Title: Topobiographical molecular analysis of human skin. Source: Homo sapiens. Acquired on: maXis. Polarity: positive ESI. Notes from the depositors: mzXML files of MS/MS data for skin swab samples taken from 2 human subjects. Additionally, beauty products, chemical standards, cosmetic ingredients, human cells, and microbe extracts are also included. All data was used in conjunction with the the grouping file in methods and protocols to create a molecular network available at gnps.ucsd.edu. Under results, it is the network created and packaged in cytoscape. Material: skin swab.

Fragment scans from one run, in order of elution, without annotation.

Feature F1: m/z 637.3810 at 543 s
115.110[62], 117.089[34], 120.092[21], 141.110[33], 157.122[22], 173.150[100], 175.131[25], 193.144[23], 214.153[32], 215.152[20], 231.194[55], 233.172[28], 241.197[22], 243.173[57], 261.077[18], 266.174[18], 272.192[31], 289.236[23], 290.242[21], 298.746[30], 301.213[20], 347.279[25], 389.244[21], 627.475[24], 633.996[18], 634.424[28], 635.447[79], 635.551[35]

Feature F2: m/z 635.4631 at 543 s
115.111[31], 117.091[18], 141.111[28], 146.108[14], 173.150[100], 177.086[30], 207.126[14], 231.189[34], 269.719[20], 272.697[14], 291.223[17], 298.740[19], 301.223[24], 365.140[17], 385.807[15], 509.307[14], 602.659[14], 617.404[17], 626.973[86], 627.473[61], 627.971[39], 629.454[42], 630.968[15], 633.097[15], 633.435[41], 633.535[36]

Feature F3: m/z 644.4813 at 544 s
133.061[17], 149.089[13], 163.071[13], 175.131[21], 181.047[43], 207.064[22], 231.194[24], 233.176[14], 236.065[21], 253.066[100], 254.071[15], 255.231[76], 256.234[17], 271.078[55], 283.259[17], 284.261[15], 295.266[12], 298.280[21], 301.204[12], 309.273[31], 323.298[18], 327.246[24], 328.241[19], 330.270[13], 383.201[52], 401.227[13], 495.327[37], 496.338[13], 592.454[14], 600.455[15], 618.967[13], 627.585[17], 629.573[16], 640.940[30], 641.455[27], 641.950[33]

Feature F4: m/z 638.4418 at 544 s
115.112[11], 117.090[9], 141.111[17], 173.151[21], 174.158[7], 175.128[7], 231.192[6], 233.173[7], 234.177[6], 243.171[7], 253.068[7], 289.231[6], 347.271[5], 365.136[7], 427.293[6], 495.329[11], 625.459[10], 626.973[25], 627.477[28], 627.982[11], 628.473[5], 629.449[14], 629.935[5], 630.450[5], 635.485[83], 635.554[9], 635.987[100], 636.491[56]

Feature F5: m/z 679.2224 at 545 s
283.261[3], 320.141[4], 337.102[62], 338.104[15], 365.134[100], 366.138[22], 367.144[7], 439.204[5], 621.426[4], 663.450[3]

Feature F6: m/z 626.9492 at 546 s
99.042[10], 115.109[12], 117.089[10], 135.079[7], 159.137[10], 173.151[57], 175.132[11], 214.150[7], 231.194[17], 233.173[20], 234.171[12], 241.197[7], 243.172[10], 269.719[23], 270.217[12], 272.195[10], 275.158[9], 281.246[14], 283.260[20], 289.232[11], 298.738[11], 299.235[8], 301.218[14], 309.271[12], 327.755[16], 330.238[16], 341.264[23], 383.202[9], 385.795[10], 414.825[12], 543.387[14], 613.467[15], 619.121[9], 623.438[100], 624.290[8], 624.446[37]

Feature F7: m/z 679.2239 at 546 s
173.150[5], 283.256[5], 337.101[54], 338.106[10], 365.134[100], 366.137[34], 367.138[5], 663.453[4], 676.602[5], 677.609[5]

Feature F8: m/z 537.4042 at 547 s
98.982[12], 102.968[12], 113.131[10], 125.000[27], 131.106[13], 141.157[13], 145.120[58], 156.185[11], 187.035[10], 193.114[10], 203.143[11], 229.082[10], 243.097[100], 244.099[11], 283.175[14], 314.074[12], 329.191[11], 365.134[16], 366.134[13], 383.253[90], 384.006[12], 384.253[14], 385.252[7], 397.267[58], 399.281[8], 469.343[19], 471.791[10], 476.386[11], 489.800[9], 493.320[28], 504.339[12], 505.233[14], 511.414[10], 535.395[19]

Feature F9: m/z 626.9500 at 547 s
115.109[20], 117.092[9], 173.152[43], 175.130[8], 231.192[26], 232.198[9], 233.174[14], 241.200[7], 243.176[15], 269.718[14], 270.218[9], 272.192[11], 289.239[13], 291.216[7], 298.737[19], 308.238[9], 309.277[11], 327.756[16], 330.242[7], 341.266[19], 347.275[10], 356.778[10], 384.207[8], 385.805[7], 411.361[8], 415.326[12], 453.354[7], 463.360[7], 611.558[8], 613.464[12], 623.436[100], 624.438[46], 625.131[11], 625.296[7]

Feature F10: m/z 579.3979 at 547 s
98.986[19], 105.033[29], 108.059[25], 109.105[16], 113.103[17], 117.087[21], 134.098[21], 169.103[17], 173.155[17], 177.090[25], 187.135[16], 191.179[17], 213.185[20], 217.098[23], 241.216[18], 243.095[21], 243.186[18], 255.269[20], 256.232[19], 269.244[17], 274.160[21], 282.276[27], 293.235[18], 313.317[17], 338.103[17], 341.329[23], 365.129[22], 370.743[17], 381.101[17], 383.253[45], 397.275[32], 441.296[21], 535.438[19], 537.421[79], 538.428[26], 577.360[100]

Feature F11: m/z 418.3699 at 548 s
145.118[5], 149.021[12], 150.025[4], 163.132[4], 171.136[4], 283.261[100], 284.265[19], 285.259[5], 401.212[10], 401.359[6], 402.217[5]

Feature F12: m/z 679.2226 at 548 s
337.102[63], 338.106[9], 365.133[100], 366.135[22], 367.138[6], 677.550[4]

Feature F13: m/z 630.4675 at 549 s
101.056[10], 111.043[12], 115.075[5], 115.110[10], 117.089[8], 129.052[11], 159.135[5], 173.152[31], 174.137[6], 175.131[5], 185.130[5], 214.152[14], 215.121[7], 231.192[20], 233.171[16], 243.177[5], 255.193[13], 269.717[8], 283.261[9], 289.235[8], 291.211[5], 309.272[6], 327.251[9], 341.266[100], 342.267[24], 343.168[7], 359.271[6], 365.127[6], 452.307[5], 469.311[16], 473.301[7], 487.324[14], 488.327[6], 613.465[49], 614.468[23], 627.472[5]

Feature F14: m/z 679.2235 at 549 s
337.103[55], 338.105[16], 339.111[5], 365.133[100], 366.137[27], 367.136[6]

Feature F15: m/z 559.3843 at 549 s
141.087[28], 149.099[38], 177.085[63], 178.090[28], 185.113[100], 209.016[40], 216.919[34], 227.124[28], 241.227[40], 249.976[37], 255.227[31], 265.079[41], 269.249[25], 281.247[32], 289.182[32], 295.260[31], 313.275[28], 314.278[32], 330.278[28], 337.100[54], 337.175[37], 339.332[41], 376.172[22], 405.228[24], 419.261[25], 469.369[29], 476.290[28], 491.321[46], 492.343[34], 511.468[31], 521.416[37], 525.383[28], 542.420[29], 544.386[28], 557.322[59], 557.415[26]

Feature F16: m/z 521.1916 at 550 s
105.034[32], 123.116[15], 129.056[16], 137.138[13], 145.127[15], 149.058[15], 153.070[14], 172.139[19], 177.088[60], 178.093[30], 215.038[18], 229.139[13], 233.193[13], 249.178[15], 251.046[53], 251.170[15], 252.045[15], 254.184[13], 255.186[17], 255.228[14], 283.184[15], 349.192[13], 363.165[100], 364.174[34], 365.118[21], 381.172[17], 399.171[14], 400.181[13], 404.104[17], 437.728[17], 444.216[14], 477.303[30], 478.305[22], 479.293[16], 503.324[25], 519.414[26]

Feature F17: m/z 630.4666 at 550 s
101.056[14], 111.043[15], 117.090[11], 129.051[9], 173.151[18], 175.132[7], 185.132[11], 197.121[5], 201.109[6], 215.125[21], 231.198[7], 233.169[10], 243.174[7], 255.194[29], 269.212[9], 281.246[11], 283.261[13], 289.234[6], 309.274[10], 338.108[6], 341.266[100], 342.270[29], 343.168[10], 347.275[5], 359.277[9], 463.362[5], 469.309[13], 473.304[5], 487.325[21], 488.328[8], 489.332[7], 613.462[52], 613.562[5], 614.471[21], 616.484[5], 628.459[6]

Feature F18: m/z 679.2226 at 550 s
279.130[6], 283.260[8], 337.101[46], 338.107[17], 339.109[3], 365.134[100], 366.138[29], 367.140[5], 663.451[4]

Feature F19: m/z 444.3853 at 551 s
163.131[3], 265.251[3], 309.276[100], 310.280[23], 427.376[11]

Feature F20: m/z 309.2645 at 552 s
91.056[48], 95.083[65], 105.069[50], 107.967[72], 109.098[50], 121.100[48], 123.078[53], 135.114[68], 147.064[48], 147.112[80], 153.163[50], 156.876[53], 161.128[53], 167.177[53], 171.108[55], 175.947[55], 191.139[45], 195.031[57], 196.976[55], 201.108[53], 202.135[53], 247.241[100], 257.150[68], 265.175[50], 273.176[35], 294.220[55], 307.147[55], 307.203[53]

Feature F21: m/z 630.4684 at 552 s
101.059[6], 111.042[17], 129.053[5], 147.064[4], 173.151[4], 201.108[6], 215.123[16], 216.127[4], 231.195[4], 243.177[3], 255.192[26], 256.196[7], 269.210[7], 283.260[8], 285.131[3], 309.276[4], 327.253[6], 341.266[100], 342.268[26], 343.172[9], 343.277[4], 344.176[4], 359.276[8], 360.289[3], 469.316[8], 470.318[4], 473.313[4], 474.316[4], 487.322[20], 488.328[6], 611.441[4], 613.463[44], 614.470[22], 615.474[3], 628.461[5]

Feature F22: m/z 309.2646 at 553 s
93.065[56], 109.103[65], 127.107[65], 129.047[59], 137.094[74], 147.042[71], 163.143[62], 176.975[65], 177.155[56], 183.091[62], 190.891[62], 201.110[100], 211.166[56], 215.175[56], 227.166[62], 249.138[100], 273.249[71], 291.187[56], 307.150[38]

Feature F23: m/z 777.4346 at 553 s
99.081[17], 105.031[50], 111.042[22], 117.092[19], 123.044[16], 167.106[13], 175.009[100], 177.090[56], 178.093[17], 193.025[21], 217.081[13], 243.183[13], 255.229[16], 256.159[18], 266.849[17], 293.708[13], 295.259[17], 327.118[18], 330.747[15], 365.136[21], 366.139[18], 375.115[17], 377.191[45], 378.199[51], 399.179[51], 400.177[28], 417.189[85], 418.187[26], 497.150[18], 498.160[22], 623.289[14], 637.303[23], 638.303[21], 756.488[13], 774.569[18], 775.574[20]

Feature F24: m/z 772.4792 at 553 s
96.102[5], 105.032[26], 111.040[6], 133.091[5], 141.115[5], 177.090[26], 179.089[5], 201.109[5], 231.195[5], 233.175[5], 243.170[5], 295.256[8], 310.287[5], 322.898[6], 337.103[11], 338.105[6], 349.192[5], 354.083[5], 366.137[6], 377.195[100], 378.197[23], 379.195[11], 417.188[10], 449.364[7], 451.358[6], 491.858[5], 501.388[6], 578.915[5], 616.351[6], 755.389[5], 755.483[39], 756.488[25], 757.495[12], 763.245[6], 769.615[6], 770.605[5]

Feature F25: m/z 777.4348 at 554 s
105.031[40], 111.041[21], 117.090[18], 121.101[18], 129.051[20], 153.033[17], 174.140[18], 175.009[37], 177.090[89], 178.090[30], 193.023[66], 205.082[19], 298.736[20], 299.746[17], 323.259[17], 327.119[27], 333.171[42], 365.123[37], 377.192[76], 378.194[87], 379.201[25], 399.173[100], 399.219[18], 400.178[22], 417.185[97], 418.191[39], 419.194[27], 497.145[70], 564.492[18], 616.335[20], 636.444[18], 637.312[30], 756.493[37], 757.502[31], 772.578[20], 774.560[23]

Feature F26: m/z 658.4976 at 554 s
117.092[33], 133.087[33], 153.053[36], 182.890[36], 185.001[33], 243.171[37], 249.207[36], 269.246[70], 270.245[58], 272.188[39], 295.261[31], 297.277[48], 307.265[39], 325.135[31], 327.059[31], 327.246[33], 341.202[34], 341.263[69], 342.272[34], 343.176[34], 345.190[34], 357.199[34], 365.130[52], 387.208[42], 397.362[33], 405.316[34], 411.356[37], 412.355[36], 464.887[33], 487.318[48], 521.217[31], 549.897[31], 558.406[33], 611.502[36], 613.462[85], 656.487[100]

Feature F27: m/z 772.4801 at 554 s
95.085[5], 98.982[8], 105.031[25], 111.041[16], 117.064[5], 123.041[15], 137.094[5], 175.950[6], 177.090[58], 178.092[9], 199.170[5], 200.010[5], 261.118[5], 337.099[12], 365.135[11], 377.194[100], 378.197[23], 379.199[7], 399.171[7], 412.363[5], 417.186[15], 421.232[7], 436.274[5], 497.152[5], 497.385[5], 561.387[7], 562.383[5], 562.416[5], 615.330[5], 615.417[5], 616.350[5], 648.723[6], 755.483[60], 756.488[41], 757.497[10], 769.561[6]

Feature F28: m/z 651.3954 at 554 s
105.028[7], 135.078[5], 177.086[5], 185.131[4], 193.930[4], 214.161[4], 231.191[4], 233.138[4], 262.189[5], 272.195[4], 287.209[5], 297.158[5], 297.273[4], 298.731[4], 299.732[5], 307.148[4], 313.310[4], 335.869[4], 337.102[100], 338.107[26], 361.230[4], 366.136[4], 389.256[4], 390.775[4], 391.255[4], 396.360[4], 421.350[4], 466.127[4], 471.322[4], 487.322[4], 551.918[5], 612.520[4], 634.597[4], 648.429[5], 648.549[5], 648.921[4]

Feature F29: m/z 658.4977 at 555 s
101.058[21], 111.049[29], 123.041[21], 142.111[19], 173.153[43], 175.102[20], 175.136[23], 177.104[19], 178.093[19], 207.112[24], 264.215[20], 269.246[100], 281.253[24], 283.259[63], 284.265[29], 291.216[20], 307.150[20], 309.277[70], 315.287[22], 341.271[31], 347.248[26], 366.129[20], 369.347[22], 371.329[23], 377.196[26], 411.353[51], 464.347[22], 539.383[22], 545.361[21], 613.457[39], 614.474[38], 620.433[22], 639.565[20], 654.773[20], 655.502[41], 656.010[37]

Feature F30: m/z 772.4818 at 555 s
98.982[6], 105.033[26], 107.085[4], 111.042[10], 117.051[4], 121.102[4], 123.042[5], 129.057[4], 135.002[4], 137.061[4], 153.030[5], 165.089[4], 175.017[4], 175.102[4], 177.087[38], 183.102[10], 233.175[4], 337.100[16], 338.105[15], 365.131[7], 375.155[4], 377.193[100], 378.195[31], 379.197[6], 399.175[4], 417.187[17], 421.230[4], 451.359[10], 561.387[6], 615.346[5], 637.301[5], 692.542[4], 755.486[51], 756.485[27], 757.491[14], 769.614[5]

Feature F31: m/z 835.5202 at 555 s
112.042[18], 121.097[17], 155.128[16], 205.089[15], 223.181[15], 255.155[15], 293.129[17], 311.307[16], 327.247[17], 330.697[19], 337.100[22], 338.103[16], 365.131[100], 366.135[27], 367.146[17], 377.198[15], 437.205[23], 450.355[20], 484.237[15], 495.295[31], 497.354[16], 509.303[21], 550.354[17], 563.357[41], 584.309[15], 605.332[15], 635.456[17], 709.413[52], 710.415[28], 735.004[17], 763.492[15], 809.605[19], 814.561[20], 832.546[17], 833.541[47], 833.670[29]

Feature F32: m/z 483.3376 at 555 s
95.047[5], 113.091[6], 133.082[5], 141.112[19], 143.110[8], 175.013[100], 175.152[5], 176.020[6], 178.021[5], 188.102[8], 193.021[12], 272.264[5], 283.178[4], 315.167[4], 329.181[5], 329.209[5], 343.196[6], 435.356[5], 464.385[4], 464.467[5], 465.394[5], 466.371[8], 469.349[4], 481.261[4]

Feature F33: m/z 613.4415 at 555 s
101.057[20], 105.030[13], 111.041[15], 129.052[24], 145.122[10], 177.090[51], 178.090[18], 183.098[10], 215.124[20], 255.194[31], 273.202[10], 273.269[9], 296.235[10], 299.158[10], 309.276[56], 310.277[14], 311.294[20], 325.321[10], 337.105[24], 341.267[100], 342.269[13], 359.274[13], 401.214[24], 411.370[10], 415.255[9], 415.331[12], 427.354[11], 469.306[14], 470.316[11], 487.321[20], 577.288[10], 593.427[10], 597.552[11], 599.451[10], 610.455[11], 611.478[10]

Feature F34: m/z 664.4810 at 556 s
115.108[55], 117.088[50], 173.151[66], 175.127[48], 228.781[21], 231.192[35], 269.245[34], 299.756[22], 325.197[34], 325.271[22], 353.083[25], 365.134[47], 426.216[20], 445.302[21], 495.257[27], 655.989[88], 656.497[100], 656.991[34], 658.824[20], 661.530[44], 662.500[25], 662.853[20]

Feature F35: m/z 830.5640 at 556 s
101.055[40], 105.030[26], 111.043[100], 115.074[29], 115.108[27], 129.052[58], 151.077[27], 215.121[40], 253.177[28], 327.251[57], 341.267[72], 345.261[30], 365.130[40], 366.141[43], 415.315[27], 416.223[26], 469.305[37], 495.294[36], 509.315[32], 541.370[79], 543.271[37], 669.413[71], 673.943[28], 687.427[29], 688.429[32], 709.414[86], 810.142[27], 813.576[38], 814.576[51], 826.634[39], 827.509[76], 828.132[76], 828.481[64], 828.584[39], 828.634[54], 828.693[32]

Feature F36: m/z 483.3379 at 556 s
139.051[5], 141.111[37], 155.175[6], 157.001[6], 175.013[100], 176.018[24], 177.017[5], 177.091[4], 193.024[10], 193.092[6], 195.136[6], 211.098[6], 218.083[5], 239.148[4], 240.145[7], 283.172[6], 285.275[5], 286.829[6], 313.063[5], 313.162[6], 315.166[7], 317.172[5], 329.188[6], 330.194[5], 337.094[4], 357.274[5], 435.364[5], 445.768[6], 463.399[5], 465.380[6], 480.390[6]

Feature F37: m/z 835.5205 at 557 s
101.060[25], 107.088[27], 129.050[31], 130.056[21], 175.126[21], 187.108[20], 215.124[20], 240.092[21], 281.180[21], 295.185[25], 341.265[28], 350.170[23], 359.254[22], 365.133[30], 367.131[26], 369.143[47], 383.167[25], 407.296[25], 416.211[22], 495.289[59], 496.295[25], 509.306[45], 510.308[36], 563.354[67], 563.439[21], 564.354[27], 584.274[27], 709.409[100], 710.419[54], 711.411[32], 761.938[21], 831.613[62], 832.555[22], 832.598[61], 833.530[31], 833.619[22]

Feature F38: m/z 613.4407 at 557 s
101.058[6], 111.044[18], 112.046[5], 112.076[5], 119.088[5], 129.053[18], 151.106[5], 177.089[12], 215.128[7], 255.193[17], 273.207[6], 274.173[5], 293.160[5], 309.276[25], 310.287[7], 311.290[8], 313.231[5], 320.238[5], 327.252[6], 340.266[6], 341.267[100], 342.267[19], 343.272[7], 344.283[5], 349.277[5], 355.278[9], 366.136[10], 377.194[11], 401.216[13], 415.330[9], 470.312[6], 487.324[8], 506.252[7], 597.544[5], 599.556[5], 611.476[8]

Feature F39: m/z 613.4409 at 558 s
95.045[4], 99.040[4], 101.060[8], 105.032[7], 111.041[8], 112.042[4], 129.053[9], 130.089[4], 169.194[5], 177.088[16], 178.091[8], 215.126[11], 255.192[16], 256.201[5], 273.169[6], 283.249[7], 305.244[5], 309.278[11], 311.292[9], 321.234[5], 327.245[4], 339.317[6], 341.265[100], 342.270[25], 343.267[7], 351.198[5], 377.195[7], 416.343[5], 445.919[4], 469.312[10], 487.320[8], 505.333[4], 577.286[9], 595.302[5], 597.520[6], 611.525[6]

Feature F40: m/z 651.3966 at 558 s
123.080[5], 133.101[5], 146.101[5], 173.124[6], 173.152[9], 174.164[6], 175.132[8], 214.150[6], 223.127[6], 260.050[6], 261.199[6], 269.719[6], 279.153[6], 291.209[8], 299.151[5], 312.233[7], 328.888[6], 329.177[6], 337.102[100], 337.146[11], 338.104[35], 342.235[7], 348.253[7], 361.227[7], 365.131[6], 368.267[7], 379.246[11], 397.279[7], 411.362[6], 432.846[5], 538.507[6], 572.351[5], 647.485[23], 648.488[34], 649.474[10], 649.553[10]
